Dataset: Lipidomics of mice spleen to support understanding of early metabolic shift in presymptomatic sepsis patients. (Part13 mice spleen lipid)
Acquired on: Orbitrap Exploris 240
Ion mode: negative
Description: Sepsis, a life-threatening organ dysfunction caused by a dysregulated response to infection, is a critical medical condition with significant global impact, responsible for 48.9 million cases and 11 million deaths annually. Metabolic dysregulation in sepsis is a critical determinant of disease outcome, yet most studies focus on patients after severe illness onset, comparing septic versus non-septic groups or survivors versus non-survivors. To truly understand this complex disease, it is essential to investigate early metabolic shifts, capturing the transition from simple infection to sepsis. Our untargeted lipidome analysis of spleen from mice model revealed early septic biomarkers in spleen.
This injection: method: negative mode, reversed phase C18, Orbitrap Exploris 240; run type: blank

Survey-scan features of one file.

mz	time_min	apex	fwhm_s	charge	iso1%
241.056	20.06	2.6e4	14	-	-
488.886	20.06	2.5e4	3	-	-
649.513	20.06	2.4e4	7	-	-
318.952	20.06	2.4e4	5	-	-
694.785	20.07	3.2e4	24	-	-
583.118	20.07	3.0e4	10	-	-
733.832	20.07	2.8e4	26	-	-
717.785	20.07	2.4e4	7	-	-
863.788	20.07	2.4e4	5	-	-
352.853	20.08	3.5e4	28	-	-
390.880	20.08	3.3e4	16	-	-
852.816	20.08	2.7e4	9	-	-
206.943	20.08	2.5e4	6	-	-
381.958	20.10	2.9e4	11	-	-
495.849	20.10	2.4e4	9	-	-
690.865	20.11	3.2e4	3	-	-
703.808	20.11	2.5e4	6	-	-
227.496	20.11	2.5e4	5	-	-
657.829	20.11	2.4e4	5	-	-
596.840	20.12	3.8e4	31	-	-
410.956	20.12	3.0e4	20	-	-
456.132	20.12	3.0e4	28	-	-
239.067	20.12	2.9e4	17	-	-
490.824	20.12	2.6e4	12	-	-
322.904	20.13	2.6e4	13	-	-
522.195	20.14	5.0e4	53	-	-
451.852	20.14	3.6e4	6	-	-
944.810	20.14	2.6e4	17	-	-
664.827	20.14	2.4e4	7	-	-
486.903	20.15	3.7e4	65	-	-
915.800	20.15	3.6e4	11	-	-
626.798	20.15	2.9e4	28	-	-
712.838	20.15	2.8e4	13	-	-
528.853	20.15	2.5e4	5	-	-
227.967	20.15	2.5e4	15	-	-
318.952	20.15	2.3e4	17	-	-
554.890	20.16	3.0e4	21	-	-
945.824	20.16	2.7e4	7	-	-
731.178	20.16	2.6e4	10	-	-
569.846	20.17	3.0e4	11	-	-
589.841	20.17	2.4e4	4	-	-
815.794	20.18	3.2e4	19	-	-
265.886	20.18	2.8e4	18	-	-
649.798	20.18	2.6e4	5	-	-
323.997	20.19	3.8e4	39	-	-
363.942	20.19	3.6e4	25	-	-
856.767	20.19	2.3e4	4	-	-
592.853	20.21	3.3e4	20	-	-
436.894	20.21	2.6e4	37	-	-
745.138	20.21	2.5e4	7	-	-
650.812	20.22	3.1e4	5	-	-
224.028	20.22	2.5e4	9	-	-
594.167	20.22	2.5e4	18	-	-
698.797	20.22	2.4e4	7	-	-
416.846	20.23	2.8e4	40	-	-
802.817	20.23	2.6e4	16	-	-
657.891	20.23	2.4e4	14	-	-
242.176	20.23	2.4e4	10	-	-
437.892	20.24	2.8e4	18	-	-
488.886	20.24	2.7e4	7	-	-
583.118	20.24	2.7e4	13	-	-
385.953	20.24	2.4e4	13	-	-
654.798	20.25	3.2e4	14	-	-
655.159	20.25	2.6e4	16	-	-
381.958	20.25	2.6e4	7	-	-
326.903	20.26	4.2e4	8	-	-
774.799	20.26	3.7e4	23	-	-
530.867	20.26	3.6e4	13	-	-
447.918	20.26	3.1e4	11	-	-
842.787	20.26	2.9e4	9	-	-
227.931	20.26	2.4e4	22	-	-
380.159	20.26	2.3e4	20	-	-
665.843	20.27	4.0e4	57	-	-
579.873	20.27	3.3e4	7	-	-
232.932	20.27	3.0e4	24	-	-
297.047	20.27	2.8e4	4	-	-
383.865	20.27	2.8e4	66	-	-
786.791	20.27	2.7e4	7	-	-
341.913	20.27	2.6e4	5	-	-
620.810	20.27	2.3e4	12	-	-
545.188	20.28	2.6e4	32	-	-
611.149	20.28	2.5e4	6	-	-
656.813	20.28	2.5e4	5	-	-
893.809	20.28	2.3e4	5	-	-
383.143	20.29	3.1e4	11	-	-
341.108	20.29	2.7e4	9	-	-
793.801	20.29	2.3e4	5	-	-
359.973	20.31	2.6e4	3	-	-
725.877	20.31	2.3e4	8	-	-
732.816	20.31	2.3e4	9	-	-
384.896	20.32	4.4e4	5	-	-
506.132	20.32	2.3e4	11	-	-
705.822	20.33	4.1e4	22	-	-
692.791	20.33	3.3e4	20	-	-
803.196	20.33	3.3e4	6	-	-
583.891	20.33	3.0e4	28	-	-
802.815	20.33	2.9e4	5	-	-
307.935	20.33	2.7e4	17	-	-
431.856	20.33	2.7e4	8	-	-
986.794	20.33	2.6e4	18	-	-
461.881	20.34	4.0e4	64	-	-
556.874	20.34	3.4e4	24	-	-
239.067	20.34	2.8e4	4	-	-
779.759	20.34	2.4e4	4	-	-
493.852	20.35	4.8e4	44	-	-
369.904	20.35	3.7e4	31	-	-
523.850	20.35	3.5e4	38	-	-
528.852	20.36	4.1e4	28	-	-
201.941	20.36	3.3e4	24	-	-
586.811	20.36	2.7e4	10	-	-
214.953	20.36	2.5e4	8	-	-
516.827	20.37	3.0e4	22	-	-
505.880	20.37	2.8e4	13	-	-
666.059	20.37	2.8e4	16	-	-
696.782	20.37	2.7e4	5	-	-
877.215	20.37	2.3e4	8	-	-
694.785	20.38	3.0e4	12	-	-
204.980	20.38	2.7e4	24	-	-
529.869	20.39	3.7e4	37	-	-
841.796	20.39	2.5e4	14	-	-
544.861	20.39	2.3e4	7	-	-
543.845	20.40	4.2e4	81	-	-
587.826	20.40	3.9e4	24	-	-
515.132	20.40	3.8e4	39	-	-
370.886	20.40	3.2e4	24	-	-
646.243	20.40	3.1e4	43	-	-
863.787	20.40	3.1e4	5	-	-
380.159	20.40	2.3e4	5	-	-
928.835	20.41	3.9e4	16	-	-
604.196	20.41	3.4e4	114	-	-
410.956	20.41	3.2e4	16	-	-
915.800	20.41	3.2e4	8	-	-
353.200	20.41	3.2e4	17	-	-
665.121	20.41	3.0e4	4	-	-
617.226	20.41	2.8e4	32	-	-
418.916	20.43	4.0e4	21	-	-
574.177	20.43	3.3e4	43	-	-
218.934	20.43	2.4e4	7	-	-
202.073	20.43	2.4e4	7	-	-
242.176	20.43	2.3e4	8	-	-
747.805	20.44	4.1e4	70	-	-
326.903	20.44	3.9e4	5	-	-
908.776	20.44	3.4e4	15	-	-
656.812	20.44	3.1e4	5	-	-
462.878	20.44	2.8e4	4	-	-
341.109	20.44	2.8e4	9	-	-
224.028	20.44	2.6e4	8	-	-
574.848	20.44	2.6e4	15	-	-
690.864	20.45	3.7e4	12	-	-
785.772	20.45	3.5e4	13	-	-
254.101	20.45	3.1e4	12	-	-
495.850	20.45	2.9e4	7	-	-
250.965	20.45	2.7e4	37	-	-
793.803	20.45	2.5e4	4	-	-
372.903	20.46	3.6e4	37	-	-
622.877	20.46	3.0e4	12	-	-
560.809	20.46	2.7e4	13	-	-
250.982	20.46	2.4e4	14	-	-
624.861	20.47	3.1e4	12	-	-
558.811	20.48	3.4e4	36	-	-
664.827	20.48	3.1e4	7	-	-
870.806	20.48	3.0e4	4	-	-
649.797	20.48	2.7e4	10	-	-
788.778	20.49	4.6e4	37	-	-
692.849	20.49	3.6e4	28	-	-
543.162	20.49	2.7e4	50	-	-
803.197	20.49	2.6e4	11	-	-
945.825	20.50	3.6e4	28	-	-
378.276	20.50	3.1e4	14	-	-
221.903	20.50	2.7e4	33	-	-
314.079	20.50	2.6e4	10	-	-
206.942	20.50	2.5e4	28	-	-
586.811	20.50	2.5e4	6	-	-
733.831	20.50	2.5e4	11	-	-
594.167	20.50	2.4e4	7	-	-
381.868	20.51	3.6e4	15	-	-
893.811	20.51	3.4e4	9	-	-
297.047	20.51	2.3e4	7	-	-
475.886	20.52	3.6e4	52	-	-
554.891	20.52	2.9e4	5	-	-
935.794	20.52	2.9e4	10	-	-
227.931	20.52	2.7e4	20	-	-
228.846	20.52	2.6e4	9	-	-
227.495	20.53	2.6e4	14	-	-
436.895	20.53	2.6e4	12	-	-
341.913	20.53	2.5e4	6	-	-
366.874	20.55	4.8e4	127	-	-
719.865	20.55	2.9e4	28	-	-
422.229	20.55	2.8e4	30	-	-
677.545	20.55	2.6e4	14	-	-
691.779	20.55	2.5e4	5	-	-
506.861	20.55	2.3e4	10	-	-
242.176	20.55	2.3e4	4	-	-
597.134	20.56	3.6e4	37	-	-
697.815	20.56	3.2e4	9	-	-
359.973	20.56	2.9e4	26	-	-
905.773	20.56	2.4e4	11	-	-
203.941	20.56	2.3e4	19	-	-
449.312	20.57	3.6e4	35	-	-
837.784	20.57	3.5e4	32	-	-
626.797	20.57	3.2e4	28	-	-
385.952	20.57	2.9e4	3	-	-
735.844	20.57	2.8e4	22	-	-
863.788	20.58	3.1e4	8	-	-
576.864	20.58	3.0e4	34	-	-
620.844	20.58	3.0e4	24	-	-
815.793	20.58	2.4e4	5	-	-
433.128	20.58	2.3e4	10	-	-
419.320	20.59	3.5e4	47	-	-
385.879	20.59	2.6e4	23	-	-
852.816	20.59	2.6e4	3	-	-
424.834	20.59	2.3e4	5	-	-
657.829	20.60	3.3e4	4	-	-
434.862	20.61	5.1e4	70	-	-
908.776	20.61	4.1e4	16	-	-
844.800	20.61	3.9e4	5	-	-
462.879	20.61	2.9e4	12	-	-
546.931	20.61	2.8e4	11	-	-
252.916	20.61	2.5e4	7	-	-
232.932	20.61	2.5e4	5	-	-
456.132	20.61	2.4e4	7	-	-
451.851	20.61	2.4e4	5	-	-
452.884	20.62	3.8e4	48	-	-
449.855	20.62	3.1e4	26	-	-
893.812	20.62	2.8e4	7	-	-
922.817	20.62	2.6e4	14	-	-
883.782	20.63	3.0e4	3	-	-
696.781	20.63	2.8e4	8	-	-
803.830	20.63	2.8e4	10	-	-
589.841	20.63	2.6e4	4	-	-
455.862	20.63	2.5e4	5	-	-
408.886	20.63	2.4e4	4	-	-
265.886	20.64	3.4e4	26	-	-
560.808	20.64	3.4e4	22	-	-
717.786	20.64	3.2e4	11	-	-
796.815	20.64	3.1e4	23	-	-
583.118	20.64	3.0e4	34	-	-
993.753	20.64	3.0e4	7	-	-
344.997	20.64	2.5e4	5	-	-
773.810	20.65	4.1e4	20	-	-
620.811	20.65	3.0e4	8	-	-
383.189	20.65	2.9e4	14	-	-
431.857	20.65	2.7e4	13	-	-
628.796	20.65	2.5e4	8	-	-
725.815	20.65	2.5e4	16	-	-
485.911	20.65	2.5e4	22	-	-
314.079	20.65	2.4e4	4	-	-
802.817	20.67	2.9e4	16	-	-
349.912	20.67	2.7e4	30	-	-
720.790	20.68	3.8e4	26	-	-
520.872	20.68	3.6e4	58	-	-
495.850	20.68	3.0e4	11	-	-
581.526	20.68	2.6e4	3	-	-
622.877	20.69	3.5e4	7	-	-
561.840	20.69	3.3e4	67	-	-
410.812	20.69	3.3e4	42	-	-
394.174	20.69	2.9e4	7	-	-
427.862	20.70	3.5e4	22	-	-
317.965	20.71	3.3e4	60	-	-
342.969	20.71	3.3e4	27	-	-
341.109	20.71	3.2e4	5	-	-
227.492	20.71	3.0e4	11	-	-
383.142	20.71	2.9e4	5	-	-
240.059	20.71	2.8e4	14	-	-
501.115	20.71	2.7e4	11	-	-
1002.769	20.71	2.5e4	8	-	-
496.103	20.71	2.4e4	5	-	-
485.886	20.72	4.4e4	67	-	-
344.135	20.72	3.0e4	46	-	-
378.275	20.72	2.6e4	4	-	-
206.994	20.73	4.5e4	13	-	-
460.865	20.73	3.1e4	40	-	-
554.891	20.73	3.1e4	14	-	-
454.927	20.73	2.8e4	6	-	-
656.813	20.73	2.7e4	8	-	-
775.831	20.73	2.4e4	6	-	-
350.928	20.74	5.1e4	17	-	-
584.814	20.74	4.4e4	22	-	-
651.877	20.74	3.5e4	30	-	-
417.899	20.74	3.1e4	32	-	-
308.907	20.74	2.6e4	8	-	-
424.178	20.74	2.5e4	7	-	-
654.799	20.74	2.3e4	4	-	-
664.827	20.75	3.4e4	14	-	-
512.926	20.75	2.6e4	5	-	-
521.854	20.75	2.6e4	6	-	-
762.774	20.75	2.3e4	5	-	-
530.867	20.76	3.9e4	15	-	-
924.753	20.76	2.9e4	10	-	-
535.289	20.76	2.7e4	17	-	-
514.164	20.78	4.2e4	76	-	-
352.853	20.78	3.1e4	20	-	-
337.205	20.78	2.9e4	10	-	-
883.784	20.78	2.7e4	11	-	-
511.884	20.78	2.7e4	14	-	-
579.872	20.78	2.5e4	9	-	-
293.884	20.78	2.4e4	14	-	-
232.932	20.78	2.3e4	7	-	-
652.802	20.79	4.5e4	22	-	-
381.958	20.79	2.8e4	12	-	-
569.846	20.79	2.7e4	24	-	-
620.844	20.79	2.4e4	14	-	-
277.067	20.79	2.2e4	22	-	-
517.842	20.80	4.4e4	22	-	-
516.827	20.80	4.1e4	27	-	-
528.852	20.80	3.7e4	13	-	-
655.159	20.80	3.2e4	5	-	-
718.800	20.80	2.7e4	5	-	-
353.200	20.80	2.4e4	20	-	-
986.795	20.81	4.1e4	7	-	-
239.067	20.81	3.2e4	24	-	-
694.786	20.81	3.2e4	20	-	-
712.839	20.81	2.8e4	5	-	-
951.772	20.81	2.7e4	4	-	-
574.177	20.82	3.6e4	18	-	-
228.963	20.82	3.1e4	64	-	-
592.853	20.82	3.0e4	25	-	-
607.328	20.83	2.8e4	9	-	-
699.810	20.83	2.8e4	9	-	-
309.895	20.83	2.5e4	6	-	-
223.901	20.83	2.3e4	5	-	-
396.146	20.84	3.2e4	11	-	-
803.197	20.84	3.2e4	20	-	-
486.903	20.84	3.2e4	10	-	-
922.817	20.84	3.0e4	9	-	-
475.857	20.84	2.8e4	6	-	-
653.816	20.85	4.7e4	10	-	-
867.808	20.85	4.3e4	62	-	-
856.765	20.85	3.5e4	17	1	78
915.800	20.85	3.2e4	15	-	-
785.771	20.85	2.9e4	3	-	-
284.899	20.85	2.4e4	15	-	-
545.187	20.85	2.3e4	7	-	-
745.138	20.85	2.3e4	5	-	-
583.892	20.85	2.3e4	16	-	-
721.803	20.86	4.1e4	46	-	-
282.941	20.86	3.3e4	12	-	-
644.853	20.86	3.3e4	11	-	-
456.131	20.86	3.1e4	14	-	-
628.796	20.86	3.1e4	8	-	-
543.162	20.86	2.6e4	3	-	-
240.059	20.86	2.6e4	10	-	-
506.862	20.86	2.5e4	9	-	-
274.982	20.86	2.5e4	7	-	-
385.880	20.86	2.5e4	7	-	-
504.884	20.87	3.1e4	7	-	-
501.859	20.87	2.8e4	11	-	-
558.811	20.87	2.8e4	9	-	-
227.931	20.87	2.7e4	9	-	-
385.953	20.87	2.4e4	9	-	-
475.175	20.88	4.1e4	108	-	-
351.942	20.88	3.9e4	16	-	-
339.914	20.88	3.2e4	26	-	-
232.932	20.88	3.0e4	9	-	-
370.886	20.88	2.4e4	10	-	-
383.143	20.88	2.4e4	9	-	-
611.832	20.90	4.4e4	26	-	-
298.156	20.90	3.2e4	54	-	-
462.117	20.90	3.1e4	22	-	-
725.878	20.90	2.9e4	9	-	-
766.790	20.91	2.9e4	5	-	-
359.973	20.91	2.9e4	7	-	-
505.137	20.91	2.9e4	7	-	-
200.940	20.91	2.4e4	10	-	-
660.840	20.92	4.0e4	26	-	-
581.526	20.92	3.2e4	9	-	-
626.798	20.92	2.9e4	7	-	-
341.912	20.92	2.3e4	5	-	-
359.875	20.93	3.2e4	8	-	-
611.861	20.93	2.3e4	5	-	-
574.848	20.93	2.3e4	3	-	-
495.849	20.94	2.9e4	5	-	-
247.983	20.94	2.9e4	16	-	-
731.177	20.94	2.7e4	32	-	-
206.942	20.94	2.5e4	11	-	-
497.847	20.95	4.7e4	53	-	-
444.939	20.95	4.1e4	9	-	-
221.842	20.95	3.7e4	5	-	-
565.834	20.96	5.4e4	5	-	-
629.828	20.96	4.5e4	3	-	-
667.857	20.96	4.1e4	13	-	-
733.831	20.96	3.3e4	21	-	-
543.873	20.96	3.2e4	27	-	-
789.790	20.96	3.0e4	15	-	-
597.856	20.97	5.3e4	5	-	-
837.785	20.97	5.2e4	4	-	-
769.797	20.97	5.1e4	12	-	-
679.819	20.97	4.7e4	24	-	-
697.816	20.97	4.2e4	8	-	-
218.934	20.97	3.0e4	5	-	-
355.158	20.98	5.3e4	14	-	-
596.840	20.98	5.1e4	13	-	-
774.800	20.98	5.0e4	26	-	-
369.905	20.98	4.5e4	6	-	-
796.813	20.98	4.1e4	8	-	-
201.071	21.00	5.4e4	10	-	-
376.952	21.00	4.8e4	13	-	-
591.837	21.01	5.5e4	5	-	-
241.946	21.01	5.0e4	7	-	-
264.030	21.01	4.8e4	16	-	-
